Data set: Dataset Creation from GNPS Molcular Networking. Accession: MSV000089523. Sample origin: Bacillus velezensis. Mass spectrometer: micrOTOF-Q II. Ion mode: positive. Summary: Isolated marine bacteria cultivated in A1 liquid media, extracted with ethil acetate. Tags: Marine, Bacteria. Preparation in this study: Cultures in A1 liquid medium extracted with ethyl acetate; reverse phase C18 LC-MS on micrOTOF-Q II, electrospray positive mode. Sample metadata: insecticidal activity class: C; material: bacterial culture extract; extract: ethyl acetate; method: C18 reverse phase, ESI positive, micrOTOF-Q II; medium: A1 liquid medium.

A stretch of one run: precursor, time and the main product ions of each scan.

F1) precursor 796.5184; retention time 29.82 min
91.049 10
92.052 3
121.059 3
135.082 2
163.072 9
251.043 26
252.047 8
291.227 2
292.071 3
353.220 2
389.258 4
391.201 74
392.206 22
393.223 2
409.328 8
423.294 2
780.515 2
796.516 100

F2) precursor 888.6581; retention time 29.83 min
109.055 50
133.081 100
189.786 57
287.134 43
307.253 47
324.199 57
363.143 50
447.845 54
501.350 87
502.336 46
561.391 41
573.264 43
662.264 61
707.472 48
729.047 60
819.605 44
845.419 40
874.624 61

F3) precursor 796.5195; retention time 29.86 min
91.050 5
117.078 2
119.085 1
163.084 6
251.046 18
252.042 2
291.226 5
295.146 3
300.721 1
357.144 2
391.201 59
392.197 11
400.946 1
409.331 5
779.489 3
780.499 3
781.448 1
796.517 100

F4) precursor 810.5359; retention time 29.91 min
129.066 6
133.075 3
147.075 7
191.121 3
267.141 3
277.223 10
303.210 3
323.248 3
337.280 4
369.280 3
421.303 4
422.309 6
423.310 97
424.309 10
610.875 3
715.457 3
794.518 5
810.532 100

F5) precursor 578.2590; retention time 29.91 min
117.090 4
291.212 2
296.105 4
349.249 4
360.135 5
361.140 3
387.154 3
389.161 2
396.223 7
404.173 3
419.176 2
433.161 2
447.143 3
473.260 2
478.142 19
479.140 6
487.272 6
578.260 100

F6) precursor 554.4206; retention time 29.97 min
103.034 29
285.277 24
295.167 12
297.186 12
299.051 17
313.179 100
329.309 10
330.302 9
341.186 24
349.263 8
355.059 24
356.074 22
491.392 10
537.398 48
538.391 20
541.399 9
551.606 18
552.583 13

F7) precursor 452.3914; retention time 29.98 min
105.070 20
133.086 21
149.018 11
169.183 13
239.149 14
273.029 25
301.269 49
302.277 43
305.247 18
359.324 27
360.303 14
377.308 22
413.188 100
414.183 37
435.362 33
436.374 15
437.364 17
450.395 12

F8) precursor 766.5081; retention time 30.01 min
105.081 1
121.060 3
123.112 2
129.064 2
147.084 1
191.104 3
277.209 2
309.200 1
311.218 2
315.712 1
335.260 2
383.289 1
413.182 1
749.482 3
750.462 2
763.643 2
764.579 2
766.509 100

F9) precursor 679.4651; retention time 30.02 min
117.088 23
133.084 43
335.164 100
371.239 26
376.187 35
381.337 26
397.254 26
429.260 23
447.286 34
465.272 32
487.295 60
500.395 61
545.318 26
661.391 44
662.416 23
663.470 25
676.585 24
677.467 36

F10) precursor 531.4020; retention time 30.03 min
104.998 100
105.077 4
107.001 6
109.086 5
111.111 5
123.021 11
273.175 11
291.196 11
311.201 4
329.190 5
345.209 48
347.218 6
357.142 4
359.207 6
403.219 7
515.344 6
528.381 5
529.368 7

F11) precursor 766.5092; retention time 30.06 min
91.052 1
95.080 1
105.066 3
107.084 1
121.065 3
129.070 5
147.082 2
191.106 1
277.212 1
302.703 1
307.253 2
323.184 3
335.267 1
413.181 1
749.459 1
763.577 1
764.520 2
766.507 100

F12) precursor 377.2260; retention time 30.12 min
95.081 14
106.090 19
109.109 19
111.075 17
148.037 14
156.138 100
157.141 12
275.169 14
293.152 12
299.243 18
300.215 26
311.210 14
337.206 16
340.302 19
343.402 14
353.017 14
363.269 14
375.249 18

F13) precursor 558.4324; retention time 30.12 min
121.058 17
261.225 26
267.156 23
291.230 32
301.253 17
305.242 45
307.232 12
325.196 18
345.267 15
349.266 50
350.275 16
373.097 13
423.304 12
465.350 12
541.415 41
542.409 18
555.549 100
556.555 70

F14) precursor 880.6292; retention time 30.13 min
150.101 51
256.231 100
274.204 59
285.231 58
295.229 65
299.260 69
302.230 54
357.145 59
401.299 47
425.203 55
487.324 56
492.390 55
523.466 49
553.356 50
554.386 53
791.527 54
827.477 74
865.659 64

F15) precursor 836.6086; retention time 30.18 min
107.088 30
123.075 10
133.085 18
262.234 14
289.237 12
291.232 11
292.236 21
356.068 17
373.105 11
423.298 14
569.405 16
627.456 10
685.471 17
803.150 11
819.572 13
820.582 35
821.570 15
836.611 100

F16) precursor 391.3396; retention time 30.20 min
51.940 10
95.043 12
105.066 17
111.114 10
152.060 20
251.048 100
251.197 8
252.037 32
269.244 36
270.248 16
289.249 7
292.091 11
297.242 9
314.195 10
345.256 8
355.301 24
375.205 10
389.271 11

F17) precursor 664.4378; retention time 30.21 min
91.049 7
92.055 1
121.063 1
163.074 6
280.186 1
291.228 4
292.222 1
295.151 3
309.275 7
310.282 1
335.154 2
335.253 2
403.245 2
521.267 1
647.402 1
648.433 2
662.448 2
664.439 100

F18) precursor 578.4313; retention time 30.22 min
99.078 26
115.079 39
117.090 96
233.188 19
262.192 24
291.212 100
309.229 28
331.220 23
349.262 40
367.272 34
389.247 20
407.299 53
425.309 28
465.336 28
466.326 20
483.348 29
523.376 47
576.411 19

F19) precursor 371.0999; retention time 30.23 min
88.069 9
99.101 10
106.083 100
123.070 10
129.056 17
268.017 10
283.033 11
286.007 13
303.006 9
306.227 10
310.021 10
311.298 29
312.293 18
324.321 19
355.075 12
356.077 18
369.290 56
369.422 50

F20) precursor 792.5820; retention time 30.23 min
96.080 3
119.076 3
261.210 4
279.151 5
287.245 4
291.227 12
300.187 3
301.238 5
443.267 4
525.371 16
527.377 4
583.414 11
583.588 3
584.423 4
721.458 3
775.560 10
776.566 7
792.579 100

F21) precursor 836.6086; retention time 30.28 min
119.084 7
135.078 7
147.104 7
149.095 9
291.227 15
292.225 11
358.181 6
402.288 7
423.347 6
443.266 12
459.273 6
564.072 8
569.417 15
580.118 9
628.447 8
820.565 33
821.596 18
836.609 100

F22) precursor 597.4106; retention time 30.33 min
278.292 34
291.214 32
301.269 33
305.246 46
307.180 32
311.175 36
313.276 31
328.744 34
345.159 100
381.359 49
399.350 74
416.209 37
425.237 35
565.712 39
581.455 56
582.440 40
595.353 49
595.469 98

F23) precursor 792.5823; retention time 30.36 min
115.068 3
131.071 2
135.074 3
291.233 8
313.191 3
349.269 4
399.241 8
400.237 4
409.333 5
525.368 15
526.376 8
583.420 5
584.419 6
612.530 2
775.549 11
776.564 12
777.558 4
792.574 100

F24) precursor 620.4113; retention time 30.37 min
91.050 10
117.075 2
119.079 2
121.064 4
163.073 10
291.229 9
292.235 2
295.149 2
309.275 9
310.285 3
335.263 4
477.241 7
478.237 2
485.356 2
603.388 2
617.450 2
618.597 2
620.414 100

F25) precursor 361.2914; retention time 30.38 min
98.063 42
106.032 53
126.105 55
133.090 41
137.066 92
255.142 67
257.181 44
277.208 52
285.180 48
303.260 48
313.280 50
318.142 64
327.211 69
346.168 53
349.299 42
359.128 91
359.242 100
359.361 56

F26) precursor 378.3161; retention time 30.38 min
87.039 100
104.038 22
107.079 20
113.128 20
117.071 24
136.076 26
156.134 22
275.251 42
283.266 21
293.277 24
319.237 20
341.255 26
349.302 21
360.292 22
361.227 28
362.317 23
363.311 51
366.304 27

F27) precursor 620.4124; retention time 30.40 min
91.050 11
92.056 3
117.067 2
119.078 2
121.061 4
163.075 10
291.228 9
292.231 2
295.152 4
309.277 7
335.264 1
477.241 4
478.254 2
485.340 3
505.325 2
603.393 4
618.461 1
620.412 100

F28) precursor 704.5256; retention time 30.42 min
98.053 6
107.078 8
115.081 6
270.034 6
291.215 7
311.184 8
328.764 8
355.091 7
355.212 7
373.122 9
407.365 8
438.314 7
495.357 17
503.301 7
565.519 15
687.494 21
702.515 9
704.526 100

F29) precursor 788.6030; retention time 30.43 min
117.099 10
147.075 11
261.214 9
291.209 14
313.200 10
349.378 9
399.236 31
467.394 9
525.369 89
536.598 16
576.442 11
583.425 13
610.506 10
771.574 11
772.571 15
773.547 13
775.549 46
788.608 100

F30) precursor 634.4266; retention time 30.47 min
91.048 4
99.039 4
105.068 3
119.091 2
121.059 4
129.066 7
147.077 5
148.080 2
191.107 4
277.212 3
311.325 1
323.185 2
597.387 2
617.409 4
619.531 2
631.480 2
632.111 2
634.428 100
